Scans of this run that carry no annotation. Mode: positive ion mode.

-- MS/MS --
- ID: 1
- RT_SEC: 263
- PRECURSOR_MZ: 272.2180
159.069 → 884
160.072 → 150
168.081 → 156
172.076 → 623
173.083 → 142
184.076 → 731
185.083 → 409
186.090 → 136
198.094 → 60
270.186 → 1000

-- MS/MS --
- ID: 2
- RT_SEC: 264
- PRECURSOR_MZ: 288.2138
131.073 → 196
146.061 → 472
159.069 → 1000
162.050 → 302
172.074 → 266
173.074 → 196
175.063 → 683
176.065 → 161
184.077 → 166
186.057 → 312
188.070 → 246
189.083 → 226
198.091 → 422
286.187 → 769

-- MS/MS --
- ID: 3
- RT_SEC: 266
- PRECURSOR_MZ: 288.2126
146.058 → 128
159.067 → 1000
160.072 → 212
162.056 → 139
172.077 → 577
174.045 → 128
175.061 → 385
184.078 → 342
185.082 → 142
186.091 → 252
188.070 → 226
198.092 → 603
199.096 → 142
286.185 → 957

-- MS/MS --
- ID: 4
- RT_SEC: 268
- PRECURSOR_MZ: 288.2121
146.061 → 267
147.068 → 116
159.071 → 499
162.055 → 283
172.074 → 212
175.066 → 639
184.078 → 608
185.084 → 189
186.071 → 120
188.073 → 163
198.092 → 352
199.097 → 178
202.093 → 114
286.180 → 1000

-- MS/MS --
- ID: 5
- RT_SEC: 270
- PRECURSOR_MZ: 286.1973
147.068 → 329
159.071 → 1000
160.078 → 344
162.055 → 314
172.077 → 265
174.058 → 238
175.067 → 479
183.068 → 204
184.076 → 485
186.060 → 704
188.074 → 344
198.093 → 640
200.106 → 223
284.199 → 262

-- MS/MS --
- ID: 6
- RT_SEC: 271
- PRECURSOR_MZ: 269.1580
159.070 → 275
168.083 → 134
172.077 → 259
173.084 → 58
184.078 → 1000
185.085 → 477
186.090 → 135
198.094 → 69

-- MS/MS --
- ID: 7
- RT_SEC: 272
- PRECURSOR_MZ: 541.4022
185.083 → 51
270.186 → 1000
271.190 → 117
272.202 → 706
273.206 → 132

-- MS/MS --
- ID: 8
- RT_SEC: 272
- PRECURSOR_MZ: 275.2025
159.070 → 276
160.074 → 282
161.078 → 43
172.077 → 268
173.081 → 151
272.204 → 617
273.208 → 1000

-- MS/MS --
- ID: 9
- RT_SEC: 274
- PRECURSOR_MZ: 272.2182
159.071 → 1000
160.074 → 139
168.084 → 49
172.078 → 613
173.086 → 85
184.079 → 306
185.084 → 183
186.092 → 87
270.187 → 430

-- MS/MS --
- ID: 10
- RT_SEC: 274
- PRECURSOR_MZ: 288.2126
144.044 → 150
146.067 → 193
159.070 → 932
162.055 → 384
172.076 → 115
173.084 → 148
174.056 → 165
175.066 → 1000
176.068 → 155
186.082 → 550
187.058 → 196
188.064 → 160
200.098 → 135
286.187 → 769

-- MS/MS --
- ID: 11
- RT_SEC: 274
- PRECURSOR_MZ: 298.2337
135.114 → 122
159.071 → 1000
160.075 → 205
172.080 → 703
186.094 → 176
188.078 → 117
198.092 → 546
209.076 → 146
213.117 → 112
249.972 → 102
255.056 → 102
256.208 → 112
270.197 → 132
296.206 → 395

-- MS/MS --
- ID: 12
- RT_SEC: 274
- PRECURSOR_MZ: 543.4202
215.103 → 44
230.920 → 54
270.187 → 226
271.198 → 82
272.203 → 1000
273.208 → 254
274.208 → 50
288.205 → 41
312.975 → 47

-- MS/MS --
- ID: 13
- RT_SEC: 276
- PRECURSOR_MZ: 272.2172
158.061 → 62
159.070 → 1000
160.077 → 125
168.082 → 137
172.077 → 614
173.083 → 65
175.069 → 45
184.077 → 400
185.082 → 415
186.088 → 162
270.188 → 650

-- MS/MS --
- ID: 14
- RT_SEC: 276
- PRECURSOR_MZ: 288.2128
146.064 → 182
147.070 → 228
158.054 → 102
159.072 → 1000
162.056 → 274
172.077 → 430
174.061 → 105
175.063 → 940
176.073 → 295
186.089 → 849
187.093 → 205
188.073 → 314
270.178 → 133
286.191 → 847

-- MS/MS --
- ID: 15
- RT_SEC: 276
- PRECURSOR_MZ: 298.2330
139.160 → 80
159.072 → 1000
160.072 → 182
172.077 → 767
173.082 → 332
185.089 → 235
186.090 → 99
196.077 → 150
198.104 → 101
200.112 → 123
210.103 → 93
212.103 → 110
224.101 → 80
296.203 → 425

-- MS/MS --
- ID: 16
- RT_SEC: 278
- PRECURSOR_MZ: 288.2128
130.065 → 93
146.061 → 188
147.068 → 213
159.070 → 822
160.075 → 87
162.056 → 157
172.077 → 365
173.083 → 118
175.065 → 1000
176.071 → 252
186.062 → 391
188.073 → 454
189.077 → 87
286.183 → 542

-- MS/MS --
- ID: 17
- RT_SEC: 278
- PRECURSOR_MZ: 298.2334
130.065 → 97
132.079 → 85
159.069 → 1000
160.074 → 156
172.076 → 654
173.083 → 367
183.069 → 175
184.075 → 253
185.082 → 131
186.098 → 170
198.094 → 153
199.094 → 90
210.093 → 131
296.202 → 268

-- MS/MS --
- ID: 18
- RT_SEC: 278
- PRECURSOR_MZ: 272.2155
98.910 → 169
130.072 → 99
147.065 → 202
159.069 → 1000
160.074 → 191
172.079 → 702
175.068 → 118
184.073 → 544
185.081 → 507
186.063 → 158
187.056 → 125
226.073 → 99
243.146 → 103
270.190 → 794

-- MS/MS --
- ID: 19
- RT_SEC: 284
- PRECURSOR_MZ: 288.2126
146.062 → 186
147.068 → 91
159.068 → 171
172.077 → 149
174.051 → 67
175.065 → 1000
176.067 → 146
186.058 → 701
187.059 → 234
188.073 → 331
189.081 → 88
201.083 → 82
202.089 → 154
286.188 → 917

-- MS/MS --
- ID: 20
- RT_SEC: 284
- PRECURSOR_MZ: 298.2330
130.074 → 55
145.055 → 127
159.068 → 1000
160.073 → 400
172.077 → 977
173.081 → 220
183.072 → 87
184.076 → 154
185.083 → 78
196.071 → 102
197.084 → 64
198.090 → 115
210.091 → 67
296.203 → 473

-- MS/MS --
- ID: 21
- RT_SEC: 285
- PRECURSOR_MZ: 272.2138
105.030 → 246
159.072 → 569
168.080 → 169
169.082 → 146
172.077 → 231
173.083 → 546
175.059 → 300
184.075 → 423
185.083 → 615
186.091 → 377
198.094 → 215
200.063 → 146
228.129 → 246
270.184 → 1000

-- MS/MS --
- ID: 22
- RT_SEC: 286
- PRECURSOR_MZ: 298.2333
146.063 → 49
159.069 → 562
160.075 → 119
172.078 → 1000
173.083 → 204
183.068 → 45
184.074 → 117
199.100 → 46
210.094 → 63
296.204 → 204

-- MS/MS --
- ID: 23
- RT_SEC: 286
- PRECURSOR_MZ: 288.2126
146.064 → 112
147.072 → 145
159.070 → 60
172.078 → 56
174.053 → 49
175.066 → 1000
176.071 → 113
186.058 → 312
187.058 → 42
188.074 → 232
200.080 → 44
286.186 → 500

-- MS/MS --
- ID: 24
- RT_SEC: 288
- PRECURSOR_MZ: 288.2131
146.063 → 106
147.069 → 148
159.067 → 41
174.058 → 104
175.064 → 1000
176.069 → 164
177.070 → 41
186.056 → 430
188.072 → 388
189.080 → 119
202.090 → 129
286.183 → 393

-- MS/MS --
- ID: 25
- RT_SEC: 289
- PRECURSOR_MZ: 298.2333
159.071 → 866
160.077 → 193
172.079 → 1000
173.085 → 179
175.068 → 150
184.077 → 743
185.082 → 294
186.093 → 102
196.085 → 139
198.095 → 214
210.093 → 535
211.098 → 115
212.112 → 99
296.205 → 762

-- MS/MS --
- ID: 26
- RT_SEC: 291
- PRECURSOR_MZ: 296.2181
158.070 → 380
159.068 → 1000
160.072 → 440
168.080 → 300
172.078 → 720
183.062 → 730
184.071 → 850
185.086 → 820
196.075 → 680
198.100 → 360
210.098 → 780
225.115 → 570
228.110 → 360
282.926 → 370

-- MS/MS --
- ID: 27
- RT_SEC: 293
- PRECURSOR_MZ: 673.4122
211.128 → 231
229.769 → 97
315.108 → 468
316.106 → 122
357.181 → 119
358.194 → 91
381.256 → 1000
382.268 → 258
503.242 → 225
504.232 → 85
527.318 → 94
528.378 → 103
545.317 → 85
652.186 → 94

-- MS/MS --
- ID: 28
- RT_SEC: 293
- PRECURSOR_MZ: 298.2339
131.070 → 196
159.071 → 242
160.074 → 142
168.086 → 233
172.078 → 1000
173.082 → 374
174.060 → 247
184.075 → 493
185.084 → 311
197.090 → 132
198.076 → 178
209.088 → 151
210.084 → 123
264.963 → 224

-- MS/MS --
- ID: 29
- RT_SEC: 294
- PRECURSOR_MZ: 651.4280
83.092 → 92
111.114 → 125
113.069 → 85
115.081 → 73
129.080 → 85
135.123 → 271
153.131 → 880
171.142 → 1000
183.076 → 76
189.149 → 141
213.079 → 71
239.097 → 189
240.100 → 90
359.268 → 76

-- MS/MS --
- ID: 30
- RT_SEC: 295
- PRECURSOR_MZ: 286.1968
146.060 → 77
147.069 → 68
174.053 → 84
175.064 → 523
176.070 → 80
186.057 → 1000
187.061 → 122
188.071 → 257
189.077 → 67
200.072 → 158
201.083 → 105
202.090 → 61

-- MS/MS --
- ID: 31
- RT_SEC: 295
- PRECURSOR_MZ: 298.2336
159.071 → 630
168.081 → 146
169.081 → 129
172.078 → 537
173.075 → 109
184.079 → 1000
185.081 → 756
186.086 → 109
188.068 → 174
199.162 → 119
229.092 → 88
244.828 → 136
247.027 → 119
296.212 → 150

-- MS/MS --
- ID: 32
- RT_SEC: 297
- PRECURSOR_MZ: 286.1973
146.061 → 121
175.064 → 298
176.070 → 59
186.058 → 1000
187.060 → 94
188.072 → 169
189.082 → 79
200.071 → 120
202.087 → 116

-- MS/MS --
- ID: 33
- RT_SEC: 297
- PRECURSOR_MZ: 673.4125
85.026 → 62
129.051 → 62
211.132 → 187
227.099 → 61
315.105 → 705
316.107 → 99
317.119 → 81
333.114 → 119
381.263 → 1000
382.266 → 229
485.225 → 59
503.248 → 318
527.314 → 283
528.324 → 92

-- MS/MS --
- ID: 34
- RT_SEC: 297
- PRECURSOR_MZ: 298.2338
107.051 → 102
158.059 → 106
159.072 → 637
168.088 → 148
172.077 → 303
173.088 → 190
177.038 → 113
184.076 → 1000
185.086 → 680
186.092 → 412
193.101 → 123
198.096 → 292
235.171 → 102
296.210 → 201

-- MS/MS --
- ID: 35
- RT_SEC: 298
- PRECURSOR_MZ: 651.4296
85.028 → 62
111.046 → 55
129.058 → 51
135.118 → 226
153.054 → 47
153.128 → 1000
154.133 → 84
171.067 → 74
171.138 → 879
172.146 → 122
189.150 → 177
201.078 → 51
239.092 → 65
275.109 → 130

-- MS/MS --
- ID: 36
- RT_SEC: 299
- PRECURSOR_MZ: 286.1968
119.076 → 46
146.059 → 109
147.071 → 93
157.101 → 45
175.064 → 484
176.064 → 96
186.056 → 1000
187.059 → 195
188.075 → 193
200.074 → 181
201.077 → 84
202.091 → 102
203.094 → 64
242.152 → 41

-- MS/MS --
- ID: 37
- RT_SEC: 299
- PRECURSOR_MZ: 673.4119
85.026 → 129
175.143 → 141
211.133 → 262
222.037 → 129
315.103 → 661
333.127 → 198
341.151 → 175
381.259 → 1000
381.366 → 133
382.266 → 129
462.226 → 129
503.250 → 479
527.319 → 357
528.319 → 167

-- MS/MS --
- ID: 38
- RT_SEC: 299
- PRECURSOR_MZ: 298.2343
92.066 → 56
130.065 → 99
145.062 → 56
159.069 → 939
160.079 → 165
168.082 → 115
172.079 → 626
173.080 → 162
184.076 → 1000
185.085 → 562
186.093 → 153
198.093 → 54
199.099 → 125
225.202 → 64

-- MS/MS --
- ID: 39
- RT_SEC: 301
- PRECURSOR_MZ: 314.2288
146.062 → 200
158.062 → 103
159.071 → 503
172.075 → 168
175.064 → 506
176.073 → 132
186.037 → 103
186.107 → 115
188.072 → 341
189.075 → 256
202.091 → 156
214.122 → 100
260.066 → 147
312.230 → 1000

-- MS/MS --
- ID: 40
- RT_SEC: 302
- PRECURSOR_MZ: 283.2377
114.961 → 136
137.099 → 144
141.068 → 86
172.078 → 111
175.067 → 280
186.056 → 1000
188.068 → 206
195.099 → 132
202.087 → 181
213.134 → 91
214.094 → 82
216.094 → 111
255.106 → 152

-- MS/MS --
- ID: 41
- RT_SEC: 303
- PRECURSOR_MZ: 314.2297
147.076 → 182
159.071 → 373
160.073 → 209
161.057 → 116
162.053 → 130
172.074 → 390
175.065 → 959
184.086 → 182
186.094 → 226
188.071 → 466
189.075 → 147
202.087 → 127
227.095 → 134
312.236 → 1000

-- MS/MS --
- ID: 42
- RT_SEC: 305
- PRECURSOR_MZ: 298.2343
158.062 → 55
159.069 → 352
160.073 → 68
168.082 → 71
172.080 → 281
184.077 → 1000
185.085 → 430
186.090 → 162
198.091 → 85
199.099 → 68

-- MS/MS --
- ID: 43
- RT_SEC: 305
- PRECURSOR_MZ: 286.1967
117.876 → 79
146.062 → 117
147.065 → 134
174.050 → 157
175.062 → 618
176.070 → 134
185.087 → 134
186.058 → 1000
187.062 → 134
188.069 → 414
200.072 → 256
201.074 → 102
213.079 → 82
239.038 → 85

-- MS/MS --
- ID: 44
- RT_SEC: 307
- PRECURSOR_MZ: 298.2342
159.070 → 672
168.083 → 141
172.077 → 506
173.085 → 96
183.071 → 49
184.077 → 1000
185.083 → 709
186.093 → 185
198.094 → 129

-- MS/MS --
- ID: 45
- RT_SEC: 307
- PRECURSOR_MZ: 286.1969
146.062 → 190
148.072 → 75
175.066 → 472
176.068 → 187
186.055 → 1000
187.058 → 277
188.068 → 193
189.081 → 87
190.093 → 84
193.084 → 89
201.083 → 78
204.970 → 75
214.085 → 92
245.167 → 92

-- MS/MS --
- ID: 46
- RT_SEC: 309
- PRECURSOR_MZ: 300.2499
64.954 → 99
132.079 → 80
145.055 → 97
159.069 → 650
160.072 → 253
172.080 → 440
173.080 → 163
177.047 → 85
184.076 → 274
185.084 → 239
186.092 → 340
198.094 → 83
214.122 → 135
298.217 → 1000

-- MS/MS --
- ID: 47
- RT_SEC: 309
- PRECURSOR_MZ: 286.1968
130.065 → 132
142.069 → 148
146.068 → 128
156.081 → 105
174.049 → 144
175.064 → 962
186.056 → 1000
187.060 → 245
188.072 → 144
192.070 → 140
202.088 → 124
229.238 → 128
247.128 → 113
282.145 → 86

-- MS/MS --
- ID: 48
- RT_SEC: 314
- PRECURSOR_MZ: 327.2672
101.063 → 204
146.032 → 224
155.064 → 197
160.064 → 230
168.097 → 165
171.085 → 158
172.076 → 1000
175.060 → 178
184.087 → 151
198.094 → 658
282.188 → 197
298.984 → 191
324.232 → 263
325.241 → 263

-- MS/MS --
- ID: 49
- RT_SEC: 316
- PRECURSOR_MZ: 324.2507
159.076 → 251
172.077 → 579
173.086 → 251
184.079 → 536
185.078 → 339
186.090 → 579
189.993 → 169
198.094 → 1000
203.031 → 142
211.102 → 191
224.114 → 169
255.066 → 164
263.194 → 153
278.240 → 175

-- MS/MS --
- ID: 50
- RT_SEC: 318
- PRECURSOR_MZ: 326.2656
124.144 → 116
159.069 → 498
160.072 → 302
168.072 → 139
172.075 → 916
173.084 → 233
183.073 → 191
184.075 → 572
186.091 → 167
187.091 → 195
198.093 → 442
210.094 → 126
238.124 → 139
324.235 → 1000

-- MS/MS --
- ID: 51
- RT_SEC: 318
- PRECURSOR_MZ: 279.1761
111.045 → 45
121.031 → 148
149.025 → 1000
150.032 → 145

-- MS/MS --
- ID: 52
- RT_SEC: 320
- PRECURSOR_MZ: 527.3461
169.057 → 48
177.005 → 42
187.061 → 153
188.069 → 41
193.120 → 77
211.132 → 1000
212.135 → 130
225.203 → 44
250.184 → 50
357.189 → 561
358.187 → 144
381.261 → 820
382.261 → 181
501.037 → 52

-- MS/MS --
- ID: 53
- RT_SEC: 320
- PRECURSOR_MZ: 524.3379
97.068 → 152
107.078 → 141
135.117 → 254
153.132 → 406
155.143 → 152
159.001 → 203
169.049 → 145
171.135 → 188
185.022 → 164
187.062 → 141
211.133 → 559
357.187 → 781
381.262 → 1000
382.264 → 160

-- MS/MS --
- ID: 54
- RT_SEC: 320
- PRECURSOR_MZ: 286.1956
105.030 → 63
146.059 → 94
147.067 → 68
167.132 → 74
175.066 → 202
186.055 → 1000
187.050 → 77
188.082 → 114
198.090 → 103
202.088 → 125
221.090 → 68
227.187 → 74
247.148 → 68
284.334 → 174

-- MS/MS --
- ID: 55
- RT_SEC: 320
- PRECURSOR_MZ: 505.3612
89.058 → 71
97.068 → 117
111.079 → 69
121.103 → 82
129.049 → 67
135.119 → 250
153.130 → 1000
154.127 → 78
171.139 → 415
172.146 → 92
200.109 → 67
351.137 → 84
351.388 → 117
407.275 → 76

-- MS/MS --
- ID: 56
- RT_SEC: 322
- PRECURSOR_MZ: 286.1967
135.114 → 214
146.060 → 236
147.074 → 236
158.062 → 236
174.053 → 186
175.056 → 286
176.062 → 372
186.060 → 1000
186.995 → 271
188.072 → 664
189.084 → 193
200.066 → 664
201.076 → 221
202.097 → 221

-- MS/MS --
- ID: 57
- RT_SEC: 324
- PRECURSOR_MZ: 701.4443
187.057 → 321
211.130 → 216
315.106 → 1000
316.109 → 649
318.207 → 201
341.223 → 224
363.766 → 224
366.921 → 194
409.292 → 567
410.296 → 276
503.240 → 440
531.270 → 194
555.345 → 381
556.348 → 201

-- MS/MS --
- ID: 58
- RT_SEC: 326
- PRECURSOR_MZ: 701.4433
169.057 → 171
187.072 → 88
211.129 → 144
315.103 → 928
316.104 → 96
333.117 → 232
357.185 → 112
409.293 → 1000
410.288 → 208
453.174 → 101
503.253 → 200
511.204 → 115
528.893 → 93
555.347 → 312

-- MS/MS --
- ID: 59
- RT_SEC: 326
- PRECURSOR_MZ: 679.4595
111.126 → 201
129.057 → 319
135.123 → 402
147.068 → 177
153.130 → 1000
154.129 → 207
163.149 → 677
164.152 → 217
171.140 → 717
181.161 → 1000
199.173 → 992
239.091 → 303
293.123 → 239
294.130 → 175

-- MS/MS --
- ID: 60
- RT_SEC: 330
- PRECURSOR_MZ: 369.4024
81.071 → 92
99.119 → 77
169.198 → 74
172.103 → 66
181.038 → 74
233.026 → 90
283.259 → 77
324.329 → 1000
325.333 → 198
327.089 → 61
348.335 → 63

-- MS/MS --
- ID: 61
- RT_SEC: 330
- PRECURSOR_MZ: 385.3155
95.093 → 115
123.117 → 93
163.151 → 93
266.293 → 65
290.177 → 67
323.366 → 70
324.327 → 1000
325.350 → 87
326.343 → 90
345.225 → 90
361.216 → 76
364.190 → 84
383.317 → 76

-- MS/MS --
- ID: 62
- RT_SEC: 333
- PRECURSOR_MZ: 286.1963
130.065 → 214
134.995 → 214
146.055 → 357
147.070 → 245
160.080 → 255
174.091 → 204
175.065 → 1000
176.064 → 265
186.056 → 571
187.058 → 367
189.075 → 530
190.076 → 306
200.067 → 337
284.336 → 388

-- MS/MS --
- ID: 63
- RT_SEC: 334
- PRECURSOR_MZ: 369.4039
98.107 → 74
142.161 → 153
193.208 → 62
230.165 → 59
257.127 → 56
270.166 → 62
299.061 → 65
309.213 → 50
324.331 → 1000
324.801 → 41
325.339 → 227
326.331 → 74
330.175 → 56

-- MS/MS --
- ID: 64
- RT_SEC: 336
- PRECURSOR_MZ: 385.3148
103.138 → 49
120.087 → 57
135.121 → 70
153.125 → 59
181.158 → 103
267.281 → 49
297.277 → 59
317.285 → 88
321.317 → 57
324.323 → 1000
325.332 → 224
382.340 → 85

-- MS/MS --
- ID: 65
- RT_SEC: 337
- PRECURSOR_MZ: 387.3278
133.099 → 70
227.090 → 59
281.224 → 51
314.250 → 56
324.329 → 1000
325.332 → 401
326.326 → 124
370.248 → 56
385.295 → 62
385.400 → 73

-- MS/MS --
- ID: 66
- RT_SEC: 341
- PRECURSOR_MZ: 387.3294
173.116 → 103
223.112 → 74
255.137 → 60
324.325 → 1000
325.328 → 356
326.333 → 100
343.226 → 68
348.275 → 54
381.829 → 83
384.361 → 57

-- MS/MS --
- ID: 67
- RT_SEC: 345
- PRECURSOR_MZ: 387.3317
81.071 → 51
95.087 → 66
128.146 → 95
153.131 → 187
157.126 → 58
202.110 → 68
264.144 → 53
297.277 → 56
324.327 → 1000
325.329 → 231
326.306 → 53
345.237 → 90
346.339 → 70
385.362 → 75

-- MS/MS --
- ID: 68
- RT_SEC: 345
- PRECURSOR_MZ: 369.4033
100.111 → 57
285.182 → 45
324.328 → 1000
325.335 → 168
327.320 → 51

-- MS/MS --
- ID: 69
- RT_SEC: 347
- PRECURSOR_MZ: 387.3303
132.086 → 59
135.116 → 102
153.132 → 102
181.149 → 67
220.019 → 45
245.097 → 55
315.188 → 43
323.284 → 71
324.326 → 1000
325.327 → 155
348.251 → 112
377.382 → 76
384.368 → 49
385.313 → 55

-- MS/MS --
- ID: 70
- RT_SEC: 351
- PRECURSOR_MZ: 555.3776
146.996 → 74
169.049 → 171
211.133 → 344
239.162 → 202
283.265 → 84
329.122 → 84
340.323 → 150
357.191 → 1000
358.186 → 394
385.227 → 249
401.174 → 100
409.295 → 906
410.300 → 202
441.150 → 76

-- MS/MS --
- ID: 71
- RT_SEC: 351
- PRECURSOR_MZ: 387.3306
83.052 → 41
93.072 → 60
95.087 → 74
153.133 → 107
171.143 → 54
182.163 → 42
268.283 → 68
324.328 → 1000
325.327 → 145

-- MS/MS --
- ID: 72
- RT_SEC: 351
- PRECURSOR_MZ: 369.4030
74.024 → 117
142.160 → 75
176.073 → 53
275.070 → 101
311.218 → 64
324.328 → 1000
325.324 → 218
366.334 → 59
367.323 → 78

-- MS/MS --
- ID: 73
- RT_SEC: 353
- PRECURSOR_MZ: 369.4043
86.099 → 57
97.099 → 62
151.159 → 78
163.077 → 50
281.085 → 64
324.323 → 1000
325.332 → 337
326.037 → 57
352.379 → 55
365.030 → 62
367.298 → 50

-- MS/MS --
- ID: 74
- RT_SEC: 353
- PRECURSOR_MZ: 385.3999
99.049 → 84
163.142 → 88
177.030 → 79
205.180 → 64
249.085 → 61
267.260 → 86
286.184 → 64
324.325 → 1000
325.326 → 170
326.207 → 61
341.257 → 84
382.402 → 81
383.245 → 76
383.350 → 61

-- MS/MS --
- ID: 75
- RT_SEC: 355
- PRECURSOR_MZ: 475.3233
147.119 → 71
247.087 → 69
251.047 → 640
252.051 → 157
307.111 → 1000
308.108 → 183
351.816 → 54
362.161 → 123
363.169 → 563
364.180 → 171
365.199 → 80
419.271 → 54

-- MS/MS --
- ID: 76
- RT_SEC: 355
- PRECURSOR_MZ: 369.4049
163.109 → 54
324.329 → 1000
325.326 → 155
326.317 → 43

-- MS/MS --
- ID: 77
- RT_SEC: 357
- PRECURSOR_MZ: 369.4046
86.093 → 53
109.105 → 70
324.327 → 1000
325.327 → 213
326.329 → 49
327.228 → 57
332.251 → 51

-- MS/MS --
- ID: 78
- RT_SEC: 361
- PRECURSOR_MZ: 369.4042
71.092 → 99
116.077 → 78
123.124 → 86
142.998 → 61
145.063 → 59
252.153 → 64
254.293 → 64
268.283 → 67
284.182 → 53
324.327 → 1000
325.327 → 115
326.341 → 59
336.213 → 80
349.121 → 88

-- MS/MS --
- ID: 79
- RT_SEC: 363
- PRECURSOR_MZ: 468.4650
85.062 → 101
85.103 → 78
102.090 → 177
179.113 → 61
311.296 → 473
312.296 → 82
328.325 → 238
341.328 → 68
368.354 → 1000
369.352 → 209
370.352 → 80
394.373 → 71
398.739 → 68
457.361 → 73

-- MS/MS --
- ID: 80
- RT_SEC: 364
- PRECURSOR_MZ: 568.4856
102.092 → 93
123.124 → 72
237.130 → 72
239.167 → 100
311.296 → 333
312.309 → 69
313.211 → 76
326.271 → 120
366.346 → 103
368.355 → 1000
369.352 → 213
394.356 → 107
443.375 → 93
480.296 → 93

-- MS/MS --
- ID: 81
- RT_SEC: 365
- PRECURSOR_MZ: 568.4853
84.083 → 60
123.128 → 75
222.161 → 63
260.160 → 72
274.171 → 66
283.280 → 57
311.290 → 178
368.353 → 1000
369.345 → 226
370.346 → 78
566.367 → 66

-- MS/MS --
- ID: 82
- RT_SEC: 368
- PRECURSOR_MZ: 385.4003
84.973 → 76
238.171 → 50
265.253 → 58
319.035 → 53
324.326 → 1000
324.753 → 48
325.322 → 123
326.332 → 55
343.107 → 101
382.351 → 76
383.337 → 60

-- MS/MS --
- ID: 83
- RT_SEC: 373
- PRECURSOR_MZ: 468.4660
102.070 → 101
123.131 → 76
151.120 → 80
184.170 → 71
214.981 → 78
267.271 → 87
311.296 → 434
312.297 → 177
328.324 → 184
368.351 → 1000
369.354 → 198
384.237 → 71
394.361 → 52
466.320 → 64

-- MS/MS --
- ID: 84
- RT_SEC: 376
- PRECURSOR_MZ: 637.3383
83.051 → 66
147.120 → 203
161.121 → 45
239.052 → 69
337.023 → 469
338.019 → 62
393.082 → 384
394.100 → 75
469.113 → 82
525.180 → 369
526.195 → 130
581.242 → 1000
582.256 → 118
583.247 → 46

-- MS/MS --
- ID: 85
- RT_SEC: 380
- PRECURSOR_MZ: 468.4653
85.065 → 64
178.125 → 55
191.140 → 80
274.224 → 59
311.299 → 574
312.298 → 114
313.315 → 61
328.319 → 116
329.322 → 71
368.352 → 1000
369.366 → 141
370.350 → 144
382.290 → 52
394.360 → 52

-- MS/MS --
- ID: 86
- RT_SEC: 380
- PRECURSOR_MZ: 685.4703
112.987 → 1000
185.178 → 700
269.035 → 867
283.269 → 733
373.222 → 700
375.231 → 733

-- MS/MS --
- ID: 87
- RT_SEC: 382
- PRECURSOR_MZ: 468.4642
81.071 → 100
95.087 → 97
102.098 → 70
104.104 → 70
109.099 → 77
166.160 → 123
177.098 → 80
311.296 → 970
328.320 → 80
329.325 → 93
368.354 → 1000
369.355 → 273
371.349 → 80
422.305 → 80

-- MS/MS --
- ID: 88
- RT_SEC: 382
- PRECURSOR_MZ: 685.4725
149.059 → 834
233.124 → 611
344.266 → 1000
354.800 → 834
372.115 → 778
392.312 → 722
401.302 → 694
409.244 → 944
440.227 → 611

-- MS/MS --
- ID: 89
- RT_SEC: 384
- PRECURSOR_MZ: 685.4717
227.129 → 923
306.123 → 1000
333.985 → 885
348.287 → 962
349.263 → 808
368.301 → 846
389.251 → 1000
626.242 → 885
683.230 → 731

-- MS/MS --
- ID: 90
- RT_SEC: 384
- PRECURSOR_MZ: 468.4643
124.123 → 60
249.266 → 74
251.152 → 84
310.341 → 60
311.293 → 509
312.304 → 119
328.321 → 218
329.326 → 79
336.272 → 84
368.355 → 1000
369.358 → 288
370.061 → 72
412.375 → 60
466.429 → 65

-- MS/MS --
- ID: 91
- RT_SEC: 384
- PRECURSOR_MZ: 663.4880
221.146 → 123
251.058 → 146
327.090 → 155
383.137 → 453
439.206 → 550
440.206 → 123
495.270 → 744
496.266 → 427
497.280 → 120
551.329 → 1000
552.338 → 214
607.385 → 136
632.991 → 136
661.425 → 104

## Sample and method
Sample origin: Pseudomonas aeruginosa
Acquired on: microTOF LC
Strain: PA14
Genotype: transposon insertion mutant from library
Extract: ethyl acetate/methanol
Project: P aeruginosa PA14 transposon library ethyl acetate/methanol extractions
